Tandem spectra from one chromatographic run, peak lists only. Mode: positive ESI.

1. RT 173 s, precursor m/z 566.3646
# MZ	I
566.3647	6.58
564.3592	100.00
549.3398	4.27
548.3353	18.62
547.3325	69.04
309.1903	2.07
293.1433	3.88
265.1640	2.79
221.1376	4.80
177.1116	15.81
134.0885	2.27
133.0855	34.94
89.0591	33.54
87.0438	3.22

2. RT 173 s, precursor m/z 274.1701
# MZ	I
274.1709	4.10
261.0659	2.95
221.1408	2.76
186.9027	2.57
178.1138	7.90
177.1123	26.20
175.0965	4.57
169.1101	2.76
168.1082	3.91
164.1039	7.24
156.0972	3.24
155.1203	2.76
155.0985	7.90
146.0925	5.43
144.0188	2.67
134.0854	4.28
133.0856	61.13
124.0793	30.47
118.0931	3.33
111.0736	4.57
105.0523	2.76
102.0682	21.52
98.0974	2.86
91.0624	2.48
90.0632	3.52
89.0593	100.00
87.0441	2.76
80.0537	27.51

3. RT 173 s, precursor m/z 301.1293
# MZ	I
301.1293	100.00
293.0693	10.55
292.0725	4.60
279.1114	9.30
257.0965	10.93
249.1062	5.37
249.0406	17.44
248.1007	6.62
248.0333	11.12
235.0893	16.77
226.0843	13.43
223.0215	4.70
205.0166	24.06
204.0718	44.97
203.0717	6.52
202.9992	5.37
194.1192	7.39
183.0586	6.42
182.0585	21.39
179.0007	10.64
161.0534	4.51
160.0448	45.92
148.0396	4.51
147.0378	65.58
138.0340	6.52
126.0887	4.79
116.9624	4.12
89.0592	23.97

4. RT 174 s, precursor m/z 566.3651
# MZ	I
566.3652	6.37
564.3591	100.00
549.3382	3.57
548.3358	17.31
547.3326	67.04
309.1913	2.68
265.1632	2.79
221.1376	5.45
177.1117	14.04
133.0854	28.12
89.0591	23.65
87.0432	2.18

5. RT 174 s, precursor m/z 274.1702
# MZ	I
274.1662	18.28
272.1451	11.38
270.0319	9.31
269.0270	8.97
258.0803	9.31
245.0089	9.66
235.0778	11.73
222.1218	11.03
219.0640	10.35
217.0889	10.00
215.0705	8.28
203.0460	10.35
199.1239	9.31
179.1222	13.45
177.1098	28.27
164.1049	11.03
155.1044	19.66
146.0934	24.15
134.0892	9.66
133.0874	100.00
132.9204	9.31
126.0903	15.18
124.0805	37.59
110.1441	15.52
102.0678	53.48
90.0628	22.41
89.0583	99.68
80.0563	20.35

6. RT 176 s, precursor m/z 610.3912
# MZ	I
610.3917	6.46
608.3858	100.00
593.3627	3.08
592.3629	12.68
591.3582	44.04
221.1382	2.84
177.1119	10.85
134.0897	2.04
133.0857	28.08
89.0592	27.25
87.0435	2.83

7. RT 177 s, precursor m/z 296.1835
# MZ	I
283.1747	2.78
239.1483	2.67
221.1389	6.54
186.1192	2.05
178.1166	5.01
177.1123	31.98
168.1069	3.34
164.1036	5.22
155.0993	24.63
146.0933	12.26
142.0905	2.82
134.0884	6.92
133.0857	84.57
124.0802	21.84
117.0898	2.76
111.0713	4.95
107.0692	3.10
102.0669	24.04
90.0620	4.39
89.0592	100.00
87.0425	4.40
80.0541	19.58

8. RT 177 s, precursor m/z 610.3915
# MZ	I
610.3910	6.53
608.3859	100.00
593.3649	3.28
592.3629	14.03
591.3589	46.12
265.1636	2.12
221.1382	3.62
177.1118	11.84
133.0857	28.37
89.0592	24.41
87.0434	3.28

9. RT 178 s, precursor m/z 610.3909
# MZ	I
610.3912	6.96
608.3860	100.00
593.3649	2.52
592.3625	13.50
591.3591	44.46
221.1376	2.75
177.1120	11.43
133.0856	26.64
89.0593	26.10
87.0432	2.44

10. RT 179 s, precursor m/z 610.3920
# MZ	I
610.3888	6.70
608.3849	100.00
593.3614	3.04
592.3608	12.07
591.3585	40.80
221.1374	2.98
177.1122	10.06
133.0854	23.77
89.0592	26.25
87.0439	2.89

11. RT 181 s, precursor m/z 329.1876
# MZ	I
329.1841	6.71
309.1926	2.46
283.1753	6.74
232.1286	3.38
221.1393	10.78
210.1164	7.72
188.1016	19.37
181.0639	2.86
177.1121	31.42
175.0964	3.31
173.0768	4.94
166.0900	48.46
155.1004	3.56
144.0768	50.15
134.0875	5.69
133.0852	62.65
122.0647	3.93
107.0712	4.71
102.0690	3.38
90.0625	7.27
89.0592	100.00
87.0444	4.64

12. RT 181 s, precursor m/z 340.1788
# MZ	I
340.1783	100.00
338.6726	0.93
338.1732	4.82
337.6736	1.73
329.6896	0.61
177.1092	1.15
166.0866	0.79
164.0714	0.51
144.0782	0.95
133.0874	1.07
120.0433	0.51
89.0598	3.11

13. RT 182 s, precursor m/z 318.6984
# MZ	I
265.1659	2.19
221.1390	6.62
199.1254	4.68
178.1151	2.07
177.1120	38.72
175.0946	2.28
168.1072	3.43
164.1037	3.42
155.0988	20.37
146.0936	12.22
134.0891	4.86
133.0856	92.38
131.0698	3.43
124.0804	24.82
111.0737	4.51
107.0700	3.94
102.0671	22.99
90.0624	3.86
89.0591	100.00
87.0423	3.65
80.0539	18.41

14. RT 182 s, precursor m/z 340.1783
# MZ	I
340.1790	100.00
338.6763	1.44
338.1716	2.96
337.6725	1.02
329.6894	0.55
188.1030	1.02
182.0833	0.69
177.1127	0.64
166.0919	0.62
133.0868	1.08
89.0589	1.46

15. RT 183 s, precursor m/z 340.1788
# MZ	I
340.1788	100.00
338.6758	0.70
338.1712	2.13
329.6880	0.96
221.1355	0.60
207.0503	0.57
144.0741	1.12
134.0916	0.63
133.0859	0.98
90.0634	0.65
89.0596	1.61

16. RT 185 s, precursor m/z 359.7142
# MZ	I
351.7062	15.81
351.1997	40.95
340.7105	7.47
337.6677	5.25
337.1688	6.02
321.1188	4.73
277.0965	7.47
276.1532	4.38
265.1609	4.41
254.1450	9.37
251.0816	10.65
233.0707	9.66
232.1312	23.75
225.0673	4.80
221.1390	7.66
218.0984	7.44
210.1165	34.11
207.0547	15.90
196.0882	4.70
188.1037	55.64
177.1118	32.48
166.0894	50.49
144.0772	37.16
134.0895	5.54
133.0857	63.49
122.0643	4.48
90.0621	4.83
89.0597	100.00

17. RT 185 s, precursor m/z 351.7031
# MZ	I
331.1740	2.46
283.1757	5.86
265.1622	3.31
232.1292	4.75
221.1377	10.05
217.1025	2.56
210.1161	9.66
188.1037	29.52
178.1163	2.35
177.1123	22.08
175.0953	4.66
166.0901	53.61
155.1009	2.27
144.0768	53.08
134.0875	5.16
133.0857	44.97
131.0693	2.97
122.0635	3.03
102.0668	2.04
90.0629	4.82
89.0592	100.00
87.0438	2.14

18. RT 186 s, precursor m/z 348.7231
# MZ	I
347.1592	2.14
340.7136	4.92
340.2098	9.23
283.1727	3.10
265.1639	4.14
243.1534	4.03
221.1384	20.03
210.1163	3.56
199.1250	14.37
188.1030	11.35
178.1151	3.80
177.1120	43.85
175.0945	2.53
166.0898	21.35
164.1052	4.22
155.0981	20.07
146.0929	6.96
144.0779	16.11
134.0888	5.66
133.0853	85.16
124.0802	10.08
117.0928	2.49
107.0708	2.25
102.0666	11.69
90.0625	4.40
89.0591	100.00
87.0433	4.86
80.0542	8.97

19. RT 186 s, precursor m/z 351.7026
# MZ	I
351.6989	5.16
347.1644	2.59
331.1725	2.15
287.1491	2.40
283.1758	5.24
265.1668	3.26
261.1315	2.89
259.1245	2.15
232.1312	10.85
222.1417	4.64
221.1367	15.71
210.1166	20.68
188.1040	48.49
178.1132	4.23
177.1115	29.03
175.0935	5.76
167.0967	2.17
166.0900	70.51
153.0840	2.20
145.0807	4.47
144.0769	71.63
134.0912	5.31
133.0855	75.24
131.0701	4.32
107.0717	2.42
90.0636	3.85
89.0590	100.00
87.0417	2.72

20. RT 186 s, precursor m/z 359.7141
# MZ	I
351.7020	17.54
351.1998	45.94
337.6746	7.21
337.1699	5.14
329.1887	7.50
283.1763	9.74
277.0953	7.50
276.1508	7.14
262.1239	5.38
254.1397	10.81
251.0790	8.15
240.1115	10.28
232.1269	25.93
221.1371	5.20
210.1161	38.86
207.0530	5.91
189.0422	4.96
188.1037	54.69
188.0761	5.08
178.1136	9.45
177.1130	26.87
166.0898	63.08
151.0685	5.08
144.0769	57.29
133.0852	83.14
107.0692	4.90
103.0375	5.67
89.0589	100.00

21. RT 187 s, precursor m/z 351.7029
# MZ	I
351.7030	10.64
309.1917	4.95
287.1452	3.84
283.1804	10.05
265.1614	6.35
255.1478	3.84
239.1453	4.29
232.1288	9.09
221.1315	6.65
219.1176	4.21
217.1129	4.80
210.1183	15.75
188.1024	40.65
187.1127	5.03
178.1155	6.06
177.1117	29.79
175.0967	6.43
166.0887	66.46
155.0985	3.40
153.0879	7.02
144.0769	75.78
134.0885	6.35
133.0856	77.00
113.0605	4.95
91.0753	3.70
90.0611	6.73
89.0591	100.00
87.0407	3.40

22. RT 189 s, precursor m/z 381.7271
# MZ	I
374.2115	5.73
373.7142	15.41
373.2136	40.83
362.7259	6.75
362.2273	9.16
359.1882	10.51
351.2004	8.38
283.1732	4.71
276.1564	5.24
265.1649	6.04
254.1428	12.11
251.0795	5.79
233.0680	4.56
232.1299	14.70
221.1400	9.65
210.1154	25.48
207.0544	6.78
199.1208	4.10
188.1042	43.86
177.1112	41.74
175.0946	5.86
166.0903	54.99
155.1000	8.57
144.0779	33.90
133.0851	69.43
122.0654	4.87
90.0613	5.95
89.0593	100.00

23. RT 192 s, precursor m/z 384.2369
# MZ	I
309.1917	2.00
265.1625	2.82
243.1511	3.51
239.1512	2.60
221.1391	16.31
199.1248	15.62
190.1236	2.22
186.1163	2.21
178.1169	3.81
177.1120	57.91
168.1072	3.08
164.1053	6.93
155.0987	34.86
146.0933	14.23
134.0898	5.60
133.0857	100.00
131.0708	2.77
124.0807	23.23
111.0719	4.96
107.0703	2.35
102.0678	23.84
90.0619	4.54
89.0592	95.65
87.0428	5.79
80.0542	16.52

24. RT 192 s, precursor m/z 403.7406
# MZ	I
395.7284	13.53
395.2268	59.23
393.7486	4.71
392.7519	6.44
385.2457	4.79
384.7399	10.93
384.2375	18.90
381.1937	4.52
276.1576	7.67
265.1636	7.11
254.1431	17.37
240.1151	5.80
232.1298	16.56
221.1373	13.55
210.1149	29.66
199.1242	9.45
188.1025	39.67
177.1120	46.83
166.0903	41.67
155.0993	6.61
144.0763	27.56
134.0865	5.02
133.0854	69.53
124.0797	4.71
102.0662	4.15
90.0634	4.21
89.0591	100.00
87.0429	4.79

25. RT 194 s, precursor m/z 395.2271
# MZ	I
393.2148	11.48
384.7392	7.13
384.2376	5.86
374.0794	3.88
283.1752	4.67
279.0831	3.33
265.1677	8.71
243.1536	7.76
232.1302	3.33
230.1359	3.64
221.1379	9.90
213.1104	4.83
210.1157	11.08
207.1166	4.43
199.1284	12.04
188.1050	14.10
177.1099	40.21
175.0946	9.42
166.0899	26.44
155.0979	15.99
151.0218	4.35
144.0763	28.42
133.0856	75.93
131.0677	5.78
124.0787	9.74
107.0716	6.34
89.0588	100.00
80.0578	5.54

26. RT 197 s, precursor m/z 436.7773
# MZ	I
435.2226	48.49
428.7585	9.74
428.2668	10.68
406.2186	3.89
395.2263	4.77
283.1805	9.48
265.1649	8.23
243.1521	11.30
232.1291	11.81
221.1357	17.97
210.1156	20.35
199.1254	15.83
188.1038	17.09
186.1157	6.34
178.1215	5.91
177.1116	49.80
175.0959	4.46
166.0911	14.82
164.1044	4.52
155.0963	10.36
144.0774	12.12
133.0857	100.00
131.0681	7.73
124.0792	3.89
102.0635	3.96
90.0614	5.09
89.0592	76.61
87.0452	11.62

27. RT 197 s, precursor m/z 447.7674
# MZ	I
440.2600	7.73
439.7561	23.00
439.2552	70.41
437.2779	5.19
436.7791	6.88
431.2671	6.52
430.2558	10.56
429.2651	5.43
428.2635	17.98
412.2514	7.42
395.2254	6.64
347.1710	4.59
283.1694	7.67
276.1567	7.67
254.1438	21.73
243.1543	6.76
232.1311	23.66
221.1385	19.43
210.1155	28.49
199.1255	8.39
188.1041	24.62
177.1117	47.19
166.0895	26.07
155.0982	5.85
144.0778	28.42
134.0882	7.24
133.0856	100.00
89.0592	86.38

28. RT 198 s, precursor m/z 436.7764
# MZ	I
435.2221	21.96
428.7617	6.63
428.2629	15.06
265.1634	8.62
243.1508	13.01
239.1499	5.24
232.1307	9.61
221.1379	36.38
210.1163	15.56
199.1250	26.46
188.1035	23.46
178.1155	4.37
177.1119	67.33
175.0948	5.22
166.0901	30.15
164.1047	4.56
155.1000	18.86
144.0766	17.13
134.0896	6.74
133.0856	100.00
131.0686	5.65
124.0804	7.06
107.0701	4.77
102.0664	8.88
90.0628	5.93
89.0594	95.75
87.0435	4.84
80.0546	8.33

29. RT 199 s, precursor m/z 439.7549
# MZ	I
437.2839	5.11
437.2347	12.21
437.1632	5.20
298.1648	5.29
276.1570	5.38
254.1388	10.94
232.1304	9.39
221.1416	5.38
210.1166	38.55
199.1269	7.66
188.1044	31.45
178.1179	6.38
177.1115	32.37
175.0986	8.84
166.0890	39.21
164.1011	5.56
155.0997	12.30
145.0167	5.47
144.0789	27.91
134.0882	9.94
133.0852	76.32
131.0701	11.12
124.0799	6.74
107.0683	9.57
102.0682	13.22
90.0645	8.66
89.0583	100.00
80.0540	9.48

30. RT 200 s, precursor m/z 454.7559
# MZ	I
453.1726	42.82
452.1994	16.77
446.2442	39.23
283.1498	36.23
258.0425	14.97
254.1443	37.72
251.1603	14.67
235.1150	13.77
221.1383	20.36
210.1174	29.05
203.0753	14.07
195.1209	12.88
195.0950	26.95
191.0887	20.65
182.0630	13.77
177.1126	73.63
175.0977	13.48
166.0909	31.45
151.0703	14.97
147.0653	24.55
133.0858	64.06
131.0699	14.97
111.0728	12.88
103.0766	32.64
103.0371	71.24
102.0689	18.86
89.0587	100.00
87.0405	14.37

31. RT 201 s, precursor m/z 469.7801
# MZ	I
461.7687	23.43
461.2666	62.89
459.7926	4.84
459.2928	9.53
458.7880	12.73
450.7759	7.42
450.2785	20.06
342.1896	4.68
276.1601	13.37
254.1381	13.73
251.0808	7.42
243.1502	9.79
232.1295	23.84
221.1372	23.68
210.1154	29.05
199.1248	5.53
188.1035	29.74
178.1164	6.63
177.1109	50.00
166.0898	28.32
155.0992	14.58
144.0773	13.11
134.0874	10.11
133.0851	100.00
117.0939	7.68
102.0679	6.84
89.0594	92.53
87.0428	6.95

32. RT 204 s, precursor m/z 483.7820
# MZ	I
481.2638	7.29
393.2117	3.56
298.1677	4.04
283.1789	3.82
276.1504	4.66
265.1651	5.40
254.1430	9.45
243.1532	6.15
232.1292	8.09
222.1455	4.31
221.1404	11.91
210.1165	16.65
199.1231	7.07
188.1025	19.20
178.1186	5.10
177.1117	48.24
175.0954	11.33
166.0904	41.26
155.0983	14.72
144.0768	26.44
133.0858	79.59
131.0698	13.62
124.0791	7.29
102.0662	5.84
90.0630	3.74
89.0589	100.00
87.0427	9.49
80.0541	4.57

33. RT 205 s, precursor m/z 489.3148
# MZ	I
487.7746	20.43
487.2601	31.01
483.2775	46.85
482.3053	7.23
481.3031	9.99
480.8063	12.98
472.2939	15.38
350.1438	11.02
349.1427	33.40
345.1501	13.21
276.1645	7.23
265.1645	13.09
254.1390	11.14
243.1504	21.01
239.1494	13.21
232.1301	14.70
221.1381	28.47
219.1149	9.07
199.1271	8.95
193.0500	8.84
188.1042	23.77
177.1127	52.10
166.0896	19.86
151.0662	9.07
144.0741	22.96
133.0847	79.35
103.0369	23.30
89.0585	100.00

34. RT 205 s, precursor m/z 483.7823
# MZ	I
481.2572	20.70
472.2894	7.58
353.2178	7.94
350.1391	8.18
349.1398	36.23
345.1453	31.52
309.1919	10.23
283.1751	12.88
243.1554	9.87
232.1331	18.29
221.1375	50.29
210.1152	28.39
188.1030	20.34
178.1166	7.46
177.1129	41.99
168.0663	8.18
166.0887	37.43
144.0769	22.62
138.0901	17.93
134.0896	11.43
133.0845	100.00
131.0685	11.07
124.0783	14.07
117.0908	10.11
103.0407	7.82
89.0590	92.43
87.0411	17.57
80.0553	10.83

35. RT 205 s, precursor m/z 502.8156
# MZ	I
502.8169	3.55
501.2586	51.66
494.8090	6.90
494.2980	11.88
265.1636	12.72
254.1436	8.73
243.1534	14.39
232.1302	11.04
221.1388	32.32
210.1167	18.69
199.1281	13.92
188.1039	27.10
178.1156	8.45
177.1123	56.10
175.0965	6.26
166.0905	25.63
155.0981	7.21
144.0773	18.85
134.0896	6.02
133.0854	100.00
131.0721	5.90
124.0794	6.62
107.0722	5.82
102.0679	7.29
90.0605	5.14
89.0594	84.03
87.0424	6.22
80.0539	5.18

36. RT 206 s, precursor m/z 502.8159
# MZ	I
501.2593	25.59
494.8024	4.93
494.2973	8.39
287.1780	3.98
283.1731	3.62
276.1533	4.54
265.1625	8.98
254.1420	13.38
243.1525	18.85
239.1538	4.61
232.1321	8.58
221.1396	36.38
210.1153	16.25
199.1261	18.35
188.1037	16.21
178.1163	3.68
177.1127	74.37
175.0950	8.62
166.0898	20.72
155.1005	12.89
146.0928	8.29
144.0763	11.61
134.0889	8.58
133.0854	100.00
124.0816	6.12
90.0621	4.14
89.0593	99.02
87.0433	4.90

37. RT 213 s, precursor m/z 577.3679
# MZ	I
577.3688	44.29
575.8212	18.76
575.3165	39.36
571.8375	34.99
571.3331	83.20
569.8596	15.09
569.3585	33.57
568.8577	78.71
560.8344	11.29
560.3459	9.31
523.2670	11.00
309.1912	13.82
302.1543	9.88
276.1633	11.85
254.1391	14.10
243.1539	15.23
232.1313	21.44
221.1413	12.41
210.1178	10.58
193.0480	9.73
188.1024	17.91
178.1117	9.31
177.1117	52.59
166.0940	18.33
144.0764	30.05
133.0852	100.00
102.0688	12.13
89.0595	56.54

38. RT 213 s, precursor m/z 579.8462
# MZ	I
579.8418	64.16
577.8710	9.45
577.3718	20.86
571.8329	25.39
571.3267	45.02
569.3551	17.42
568.8525	33.01
298.1669	9.81
287.1718	11.66
265.1639	9.69
254.1416	14.84
243.1534	13.26
232.1312	16.93
221.1376	28.34
210.1158	22.33
199.1266	38.89
188.0996	10.19
177.1126	68.36
166.0902	21.72
155.1016	15.95
144.0763	16.08
133.0852	100.00
131.0714	14.72
124.0795	8.59
117.0933	8.71
103.0366	12.76
89.0588	89.79
87.0425	11.54

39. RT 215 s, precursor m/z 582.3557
# MZ	I
579.8377	9.47
579.3122	4.64
460.2841	4.55
276.1591	5.19
265.1619	8.83
243.1512	14.03
237.1395	6.01
221.1393	40.70
199.1275	21.77
188.1033	5.10
177.1114	94.43
175.0972	6.10
173.0219	5.10
168.1077	14.58
164.1049	9.84
161.1115	4.83
155.0982	22.22
146.0939	6.46
133.0854	100.00
131.0702	12.76
124.0800	17.13
117.0889	8.01
107.0834	6.38
107.0697	4.64
102.0680	20.95
90.0639	8.29
89.0596	93.90
87.0418	10.66

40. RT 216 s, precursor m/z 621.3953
# MZ	I
621.3994	60.74
619.3336	22.69
615.3637	52.59
613.3827	27.86
612.8831	39.40
558.0168	27.17
541.0118	26.76
540.0067	83.15
477.9965	19.02
475.9969	41.58
455.9814	21.74
413.9727	21.33
393.9720	39.94
331.9545	31.52
309.9525	24.87
289.9436	18.62
276.1533	21.19
254.1427	15.89
248.9184	15.62
247.9330	24.05
245.9354	22.96
244.9266	19.97
243.9413	28.39
232.1311	17.53
210.1168	17.11
177.1118	66.31
133.0856	100.00
89.0598	82.47

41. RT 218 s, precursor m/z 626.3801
# MZ	I
624.3856	13.66
624.3397	7.86
624.0339	16.53
623.8640	12.71
623.3322	9.77
623.0331	64.01
615.8620	7.51
609.3467	7.79
608.3580	10.59
309.1841	6.08
287.1774	6.08
267.1822	6.83
265.1645	13.94
243.1508	12.77
221.1380	34.30
219.1187	6.35
199.1244	15.16
178.1135	6.29
177.1136	60.30
166.0806	6.97
164.0681	6.08
155.0957	10.86
146.0955	6.76
133.0854	100.00
124.0823	13.39
90.0629	7.04
89.0584	78.47
80.0529	13.26

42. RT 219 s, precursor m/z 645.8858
# MZ	I
645.8864	75.24
643.9080	34.38
643.4050	21.55
638.3862	9.06
637.8666	26.95
637.3781	16.36
635.3918	10.50
634.9023	31.05
625.3239	8.29
610.3127	9.28
353.2167	8.40
309.1946	8.51
291.1691	15.58
273.1576	8.18
265.1667	9.06
254.1430	13.04
243.1514	8.95
221.1397	28.61
199.1261	17.79
188.1016	14.59
178.1167	15.36
177.1123	60.35
166.0885	16.58
133.0853	100.00
117.0896	10.50
89.0589	83.64
87.0427	16.47
80.0557	8.18

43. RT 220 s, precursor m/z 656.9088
# MZ	I
656.9048	12.87
655.3524	50.78
655.2739	7.72
654.4000	6.32
653.8768	7.60
653.3792	15.21
645.3629	6.43
537.8145	5.50
397.2501	5.85
354.2322	6.67
353.2181	6.20
320.1798	6.43
274.1790	7.02
265.1635	18.48
243.1523	11.81
221.1360	11.69
188.1036	7.02
177.1120	44.68
175.0956	16.85
166.0924	10.29
155.0930	7.37
144.0766	21.52
133.0855	81.74
124.0794	10.76
102.0664	9.24
90.0629	9.47
89.0593	100.00
80.0526	18.02

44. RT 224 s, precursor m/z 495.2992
# MZ	I
495.2962	35.50
437.2148	3.66
415.3372	25.29
414.3360	100.00
398.3343	3.99
397.3311	6.54
396.3276	50.15
305.1547	3.92
283.1771	3.40
270.8456	3.46
254.1467	11.44
236.1400	3.92
233.0716	5.29
232.1292	11.96
221.1355	7.39
219.1134	6.67
210.1144	12.42
207.0579	3.79
188.1032	15.10
177.1115	15.82
175.0921	3.46
174.0744	3.14
168.1090	3.53
166.0897	10.78
155.1024	3.92
144.0766	13.46
133.0857	17.97
89.0593	26.46

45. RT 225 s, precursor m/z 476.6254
# MZ	I
474.3079	4.86
474.2737	5.30
460.2764	6.51
459.2893	4.75
451.1683	6.07
333.1474	5.52
265.1622	7.40
232.1452	6.29
221.1404	17.55
199.1291	10.82
177.1116	63.48
168.1028	5.52
166.0941	4.42
164.1081	7.29
159.1015	4.53
155.0994	34.77
146.0929	16.33
133.0853	100.00
131.0697	5.85
124.0800	18.32
103.0745	4.42
103.0405	11.15
102.0669	23.84
101.9571	5.96
98.0640	4.75
89.0595	95.90
87.0424	9.49
80.0529	27.81

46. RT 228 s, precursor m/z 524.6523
# MZ	I
521.3057	13.05
518.9775	8.13
512.7294	8.51
441.2696	11.53
435.2124	9.64
353.2116	10.39
309.8383	10.39
283.1755	13.79
265.1660	16.44
262.1458	9.27
254.1455	24.57
244.8326	10.02
243.1521	11.34
221.1342	27.59
215.1291	15.12
199.1254	14.93
196.0987	10.21
188.1090	18.71
177.1108	43.68
166.0886	15.69
146.0941	16.26
138.0300	8.51
134.0850	10.39
133.0846	80.71
120.0482	8.51
102.0648	12.85
89.0588	100.00
87.0428	14.93

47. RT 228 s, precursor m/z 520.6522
# MZ	I
517.9443	6.57
327.1988	4.61
265.1591	7.70
254.1460	8.04
243.1508	7.35
221.1381	24.01
219.1217	4.57
210.1168	5.57
199.1242	14.61
190.1195	4.52
188.1030	8.04
178.1142	5.00
177.1122	55.18
168.1068	9.22
166.0908	20.57
164.1049	6.05
155.0986	24.23
146.0949	9.74
144.0786	8.26
133.0852	100.00
131.0694	8.61
124.0811	25.93
111.0737	5.70
107.0679	5.39
102.0668	26.98
89.0591	75.63
87.0424	11.22
80.0539	20.57

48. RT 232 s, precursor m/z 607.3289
# MZ	I
607.3279	100.00
605.2482	2.01
604.3734	3.58
604.2295	2.36
593.3303	1.91
483.2320	1.86
482.2265	1.86
447.2331	3.73
419.2242	2.99
381.1025	1.82
365.1930	1.91
359.2046	2.26
336.6881	1.77
315.1406	2.21
303.1732	1.82
303.1374	4.17
302.1765	1.77
301.1580	2.99
281.0923	2.75
221.1350	1.91
188.1053	2.45
186.1216	2.16
180.1024	8.83
177.1119	3.38
168.1018	3.24
166.0892	3.43
133.0857	4.71
89.0578	2.36

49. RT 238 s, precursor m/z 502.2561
# MZ	I
502.2566	20.46
500.3471	4.06
500.2988	2.43
500.2343	2.76
499.2393	2.90
470.2334	3.04
468.2137	3.55
467.2065	3.22
363.1585	7.06
349.1848	3.78
346.1474	22.33
345.1447	100.00
345.0949	4.39
318.1503	2.99
317.1484	3.64
284.1270	3.97
283.1788	3.64
265.1624	3.13
210.1195	3.50
199.1200	3.13
188.1039	3.78
177.1110	9.48
146.0968	5.00
144.0783	3.18
134.0871	4.62
133.0873	13.50
124.0801	4.25
89.0592	10.55

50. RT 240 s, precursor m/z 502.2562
# MZ	I
502.2522	18.60
500.3021	2.24
470.2169	3.32
467.2042	6.31
347.1507	2.62
346.1511	22.29
345.1442	100.00
327.1399	3.13
317.1477	4.49
284.1274	2.80
266.1200	2.06
243.1579	2.29
242.1305	2.29
221.1462	4.02
213.1070	3.13
210.1281	3.78
200.1226	2.01
180.1018	7.29
177.1140	12.10
168.1062	2.38
146.0947	2.71
133.0874	17.38
124.0804	9.11
103.0763	2.01
102.0678	5.37
89.0591	15.70
87.0455	2.24
80.0536	3.46

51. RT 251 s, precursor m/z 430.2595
# MZ	I
430.2570	100.00
428.3283	6.30
414.2633	4.68
413.2451	12.77
413.1873	5.01
412.2531	26.81
401.1797	4.52
385.2549	4.68
384.2468	13.89
368.2233	12.77
348.3784	5.49
342.2101	9.69
318.6671	6.14
303.0974	5.49
287.1350	4.52
267.1512	5.82
261.0948	4.36
211.1258	4.52
202.0501	5.82
196.1138	4.20
193.0650	5.01
187.1036	4.20
176.9956	4.20
176.1570	4.85
175.1357	4.52
162.0960	4.20
155.0815	4.20
100.0770	4.04

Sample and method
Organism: Homo sapiens
Instrument: maXis impact HD
Sample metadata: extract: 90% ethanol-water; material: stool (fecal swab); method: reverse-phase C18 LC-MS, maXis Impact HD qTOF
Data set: American Gut Phase 1 - Metabolomics
Tags: human, stool, fecal, metabolome
Accession: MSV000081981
